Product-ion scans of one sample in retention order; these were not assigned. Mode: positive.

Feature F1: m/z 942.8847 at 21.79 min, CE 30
strong (>30%): 436.0669 511.0297 109.9229 643.5557

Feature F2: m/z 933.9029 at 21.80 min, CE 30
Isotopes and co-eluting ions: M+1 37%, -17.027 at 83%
strong (>30%): 633.5886 591.5418 647.5993 621.5757 649.6121 648.6019 109.1014 605.5464 577.5214 620.5773 121.1013

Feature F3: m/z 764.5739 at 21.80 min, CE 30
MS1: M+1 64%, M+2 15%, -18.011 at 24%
strong (>30%): 102.1275

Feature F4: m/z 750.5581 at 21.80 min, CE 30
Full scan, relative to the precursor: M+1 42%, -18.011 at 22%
strong (>30%): 88.1119

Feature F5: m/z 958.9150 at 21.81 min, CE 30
strong (>30%): 645.5858 123.8833 107.9491 174.7837

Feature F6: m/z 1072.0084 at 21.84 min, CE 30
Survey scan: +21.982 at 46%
strong (>30%): 647.7342 800.3594 571.3254

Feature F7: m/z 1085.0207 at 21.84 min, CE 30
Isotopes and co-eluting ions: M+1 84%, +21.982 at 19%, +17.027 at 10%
strong (>30%): 448.1559 475.1562

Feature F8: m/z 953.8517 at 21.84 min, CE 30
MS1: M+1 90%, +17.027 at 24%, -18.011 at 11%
strong (>30%): 953.8549
medium (5-30%): 130.4398

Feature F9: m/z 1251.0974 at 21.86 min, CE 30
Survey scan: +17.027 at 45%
strong (>30%): 836.1807 154.5313 279.3329 209.6044 140.8150

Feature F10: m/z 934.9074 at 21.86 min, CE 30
strong (>30%): 109.1009 635.5998 621.5820 577.5123 605.5549 649.6112 591.5369 100.9347

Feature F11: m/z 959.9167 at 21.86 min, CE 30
strong (>30%): 647.5958 661.5982 603.5341 725.5197 199.0148 734.7058 131.1755 105.0834 114.8617 129.8921

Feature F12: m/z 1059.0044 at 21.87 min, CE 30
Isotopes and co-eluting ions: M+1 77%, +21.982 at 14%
strong (>30%): 229.7911 899.6562 184.1418 620.2442

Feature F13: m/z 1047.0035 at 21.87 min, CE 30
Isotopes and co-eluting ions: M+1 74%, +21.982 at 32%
strong (>30%): 178.9379 673.2205 285.2713 116.8569

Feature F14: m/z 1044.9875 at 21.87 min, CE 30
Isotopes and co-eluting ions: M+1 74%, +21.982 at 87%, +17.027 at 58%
strong (>30%): 730.1851 809.8674 603.6607 147.0298 208.9266 730.0237 666.5701 413.2230 903.5547 119.1014 872.9676 617.7490 287.6915 678.6858 111.8404 201.8222 651.7443 110.1429 350.3181 694.5045 327.9695 594.3710

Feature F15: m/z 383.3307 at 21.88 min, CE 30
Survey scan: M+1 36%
strong (>30%): 383.3271
medium (5-30%): 136.1931 243.0008 103.2267 73.4950 66.9645

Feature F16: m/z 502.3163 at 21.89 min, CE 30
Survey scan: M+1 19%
strong (>30%): 88.1117
medium (5-30%): 99.6274 210.5348 414.1505 306.0477 57.6664

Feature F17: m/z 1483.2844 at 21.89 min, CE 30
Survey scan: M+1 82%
strong (>30%): 226.2323 482.2490 247.4303

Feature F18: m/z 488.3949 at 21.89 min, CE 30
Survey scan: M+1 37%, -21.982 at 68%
strong (>30%): 88.1119 198.2788 79.1525 187.1314 66.3173 326.6479 92.3822 175.4655 123.0835

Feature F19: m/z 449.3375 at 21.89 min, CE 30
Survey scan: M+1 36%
strong (>30%): 59.0603
medium (5-30%): 407.4226 109.4090 79.4229 79.4941 127.8562 79.8476 92.6606

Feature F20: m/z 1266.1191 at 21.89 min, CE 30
strong (>30%): 135.1162 894.9541 189.7845 144.8149 376.9233 733.6880

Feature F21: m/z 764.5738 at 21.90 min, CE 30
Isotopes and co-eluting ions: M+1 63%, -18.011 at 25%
strong (>30%): 102.1275

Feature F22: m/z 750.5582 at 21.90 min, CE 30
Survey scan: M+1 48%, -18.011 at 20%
strong (>30%): 88.1119

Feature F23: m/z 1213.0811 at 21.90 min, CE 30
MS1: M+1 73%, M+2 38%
strong (>30%): 549.4890 299.2569 299.7547 654.1375

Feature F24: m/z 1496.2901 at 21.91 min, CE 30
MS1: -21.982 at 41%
strong (>30%): 1198.0188 1007.5167 169.0868 742.8089 647.1603

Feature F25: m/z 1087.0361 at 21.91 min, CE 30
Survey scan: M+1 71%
strong (>30%): 138.8622 489.3376 505.0444 166.0207

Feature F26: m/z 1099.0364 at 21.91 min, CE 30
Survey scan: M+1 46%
strong (>30%): 358.3951 182.4415 185.8239 179.0917

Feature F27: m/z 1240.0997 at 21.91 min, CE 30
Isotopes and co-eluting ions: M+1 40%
strong (>30%): 135.1169 575.5016 149.1323 950.1194 147.1169 325.2750 175.1510 273.9747 159.1161

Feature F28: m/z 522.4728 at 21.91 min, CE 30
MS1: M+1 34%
strong (>30%): 88.1121 97.4025 295.1711 344.8750 67.4008 119.4361
medium (5-30%): 424.6148

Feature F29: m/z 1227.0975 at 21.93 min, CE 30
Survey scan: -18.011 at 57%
strong (>30%): 1206.9658 238.8784 1141.6447 153.6970

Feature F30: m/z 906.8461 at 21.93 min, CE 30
strong (>30%): 605.5532 607.5977 619.5659 563.8286 593.5640 109.1017 100.9118 95.0861 592.5338 249.0558 322.8094 206.7664 97.1003 417.3075

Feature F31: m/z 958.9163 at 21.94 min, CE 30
strong (>30%): 238.8477 672.1223 220.8720 322.0277

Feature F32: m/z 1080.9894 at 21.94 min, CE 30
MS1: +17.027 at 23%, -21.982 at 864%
strong (>30%): 193.0772 208.1086 195.6441 198.7721 252.6994

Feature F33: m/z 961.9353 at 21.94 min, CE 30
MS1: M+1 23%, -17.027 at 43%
strong (>30%): 649.6176 661.6190 677.6422 605.5558 633.5840 663.6311 619.5617 109.1016 543.7804 190.8711 737.8073 423.3609 370.7110 133.1104

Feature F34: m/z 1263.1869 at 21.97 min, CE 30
strong (>30%): 246.1788 225.6777

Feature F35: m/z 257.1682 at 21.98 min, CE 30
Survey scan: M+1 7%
strong (>30%): 257.1675
medium (5-30%): 93.0118

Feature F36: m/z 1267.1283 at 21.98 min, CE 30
strong (>30%): 603.5372 339.2907 149.1327 163.1483 175.1478 135.1173
medium (5-30%): 147.1172 1040.2456 265.2519 161.1326 699.5209

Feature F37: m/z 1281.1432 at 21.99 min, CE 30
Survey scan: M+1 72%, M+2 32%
strong (>30%): 1014.5713 134.7428 319.6068

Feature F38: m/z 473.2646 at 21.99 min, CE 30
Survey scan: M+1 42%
strong (>30%): 59.0604 102.1271 107.3542 235.6502 88.1118 275.4909 139.6784 137.7365

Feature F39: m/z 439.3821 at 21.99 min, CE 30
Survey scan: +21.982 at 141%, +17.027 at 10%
strong (>30%): 93.7954 202.2884 120.4181 60.8986 299.9883 67.7299 99.2323 121.1008 50.4584

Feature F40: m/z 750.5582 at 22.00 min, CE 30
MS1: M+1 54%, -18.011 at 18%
strong (>30%): 88.1119

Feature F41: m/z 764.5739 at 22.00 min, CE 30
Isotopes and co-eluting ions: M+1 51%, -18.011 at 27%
strong (>30%): 102.1275

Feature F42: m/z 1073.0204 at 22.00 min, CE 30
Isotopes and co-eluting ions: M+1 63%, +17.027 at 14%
strong (>30%): 848.1108 264.5323 161.4985 239.8170

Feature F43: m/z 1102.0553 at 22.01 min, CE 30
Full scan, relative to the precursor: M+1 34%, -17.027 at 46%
strong (>30%): 538.8761 381.1194 258.6907

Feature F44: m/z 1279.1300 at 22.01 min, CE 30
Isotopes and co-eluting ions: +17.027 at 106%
strong (>30%): 199.7991 732.7747 351.5645

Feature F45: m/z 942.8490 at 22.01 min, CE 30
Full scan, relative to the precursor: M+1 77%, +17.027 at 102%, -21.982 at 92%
strong (>30%): 129.3550 236.6081 107.9734

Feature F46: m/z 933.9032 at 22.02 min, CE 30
strong (>30%): 634.5840 648.6006 451.8540 185.0361

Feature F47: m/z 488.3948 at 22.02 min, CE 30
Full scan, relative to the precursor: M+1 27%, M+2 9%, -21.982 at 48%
strong (>30%): 88.1117 264.1441 298.9570 111.0647

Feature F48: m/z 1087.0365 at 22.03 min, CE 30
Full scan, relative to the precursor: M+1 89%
strong (>30%): 205.7465 633.8109 491.5449 130.9089 150.4361

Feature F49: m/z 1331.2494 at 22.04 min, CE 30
strong (>30%): 163.1492 149.1326 387.0696 161.1327 719.0941

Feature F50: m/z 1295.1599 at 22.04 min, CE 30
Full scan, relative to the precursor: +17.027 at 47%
strong (>30%): 834.5812 161.8389 438.9471 1028.8348

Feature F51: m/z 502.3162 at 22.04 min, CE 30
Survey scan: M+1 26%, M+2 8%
strong (>30%): 88.1119 164.1666
medium (5-30%): 406.1976 263.9027 78.9001

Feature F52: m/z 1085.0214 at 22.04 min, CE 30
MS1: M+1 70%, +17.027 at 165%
strong (>30%): 218.0051 650.1511

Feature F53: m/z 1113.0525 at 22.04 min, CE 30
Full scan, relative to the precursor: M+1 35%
strong (>30%): 748.0522 191.0717 653.5316 170.9293 235.2904

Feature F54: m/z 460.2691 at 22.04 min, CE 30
strong (>30%): 159.0653 383.3149 119.0855
medium (5-30%): 293.5943

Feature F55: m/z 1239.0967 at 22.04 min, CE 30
strong (>30%): 883.9905 131.1161 546.2809 724.2563

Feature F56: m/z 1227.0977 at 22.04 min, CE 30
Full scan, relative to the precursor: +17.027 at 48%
strong (>30%): 555.6736 293.6163

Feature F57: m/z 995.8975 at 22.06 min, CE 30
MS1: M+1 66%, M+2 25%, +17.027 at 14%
strong (>30%): 995.8970
medium (5-30%): 138.5123

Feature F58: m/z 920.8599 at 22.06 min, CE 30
strong (>30%): 633.5605 421.0120 121.0258 115.0882

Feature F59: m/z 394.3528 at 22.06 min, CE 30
strong (>30%): 195.1233 89.0592 394.3484 88.1116 149.0240 254.0353 151.0267

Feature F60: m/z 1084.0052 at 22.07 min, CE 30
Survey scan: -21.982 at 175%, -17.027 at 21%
strong (>30%): 191.8609 119.6589 190.3100

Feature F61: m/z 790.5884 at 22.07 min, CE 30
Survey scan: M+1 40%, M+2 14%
strong (>30%): 184.0724 133.0862 89.0592 248.2121 224.1432

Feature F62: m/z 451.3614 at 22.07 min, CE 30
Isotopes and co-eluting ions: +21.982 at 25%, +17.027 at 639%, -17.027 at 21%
strong (>30%): 101.4450 59.8537 81.8954 115.2779 429.9293 399.1738

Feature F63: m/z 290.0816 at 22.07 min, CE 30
strong (>30%): 187.9773 205.9882 169.9658 106.0861 70.8995 60.9178

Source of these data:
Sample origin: Caenorhabditis elegans
MS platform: Thermo Orbitrap ID-X Tribrid
Study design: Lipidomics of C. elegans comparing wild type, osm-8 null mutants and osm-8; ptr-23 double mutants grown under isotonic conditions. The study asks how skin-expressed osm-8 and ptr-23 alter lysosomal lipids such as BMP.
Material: whole worms (day 1 adults)
Time: day 1 adult
Medium: NGM plates with OP50, 51 mM NaCl
Method: positive mode lipidomics, C18
Genotype: wild type
Study: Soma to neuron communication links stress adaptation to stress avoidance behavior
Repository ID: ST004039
